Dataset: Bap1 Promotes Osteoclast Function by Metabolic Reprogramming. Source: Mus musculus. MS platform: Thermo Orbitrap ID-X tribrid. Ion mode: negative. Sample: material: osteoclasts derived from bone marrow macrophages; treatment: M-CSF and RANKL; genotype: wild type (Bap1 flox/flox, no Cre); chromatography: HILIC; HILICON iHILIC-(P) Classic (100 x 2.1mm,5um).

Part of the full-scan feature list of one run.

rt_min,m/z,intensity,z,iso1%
4.73,133.052,5.8e3,-,-
4.73,319.126,5.7e3,-,-
4.73,203.093,5.1e3,-,-
4.73,416.179,4.5e3,-,-
4.73,197.808,4.4e3,-,-
4.73,169.087,3.7e3,-,-
4.73,421.246,3.2e3,-,-
4.73,644.778,3.2e3,-,-
4.76,232.094,4.1e4,-,-
4.76,74.025,3.9e4,-,-
4.76,93.009,3.3e4,-,-
4.76,95.980,1.8e4,-,-
4.76,142.051,1.4e4,-,-
4.76,116.074,9.7e3,-,-
4.76,421.723,6.3e3,-,-
4.76,371.241,6.1e3,-,-
4.76,391.210,4.6e3,-,-
4.76,184.061,4.2e3,-,-
4.76,219.088,4.2e3,-,-
4.76,150.056,3.9e3,-,-
4.76,144.045,3.5e3,-,-
4.76,361.007,3.0e3,-,-
4.76,515.321,2.4e3,-,-
4.78,161.045,1.5e4,-,-
4.78,113.024,1.3e4,-,-
4.78,453.679,1.1e4,2,51
4.78,367.105,1.0e4,-,-
4.78,268.105,8.8e3,-,-
4.78,171.066,8.5e3,-,-
4.78,343.235,8.2e3,-,-
4.78,96.009,6.2e3,-,-
4.78,339.142,5.3e3,-,-
4.78,302.116,4.2e3,-,-
4.78,154.051,2.6e3,-,-
4.78,138.020,2.0e3,-,-
4.81,83.025,3.9e4,-,-
4.81,139.984,3.4e4,1,10
4.81,76.970,2.8e4,-,-
4.81,131.046,2.8e4,-,-
4.81,74.025,2.7e4,-,-
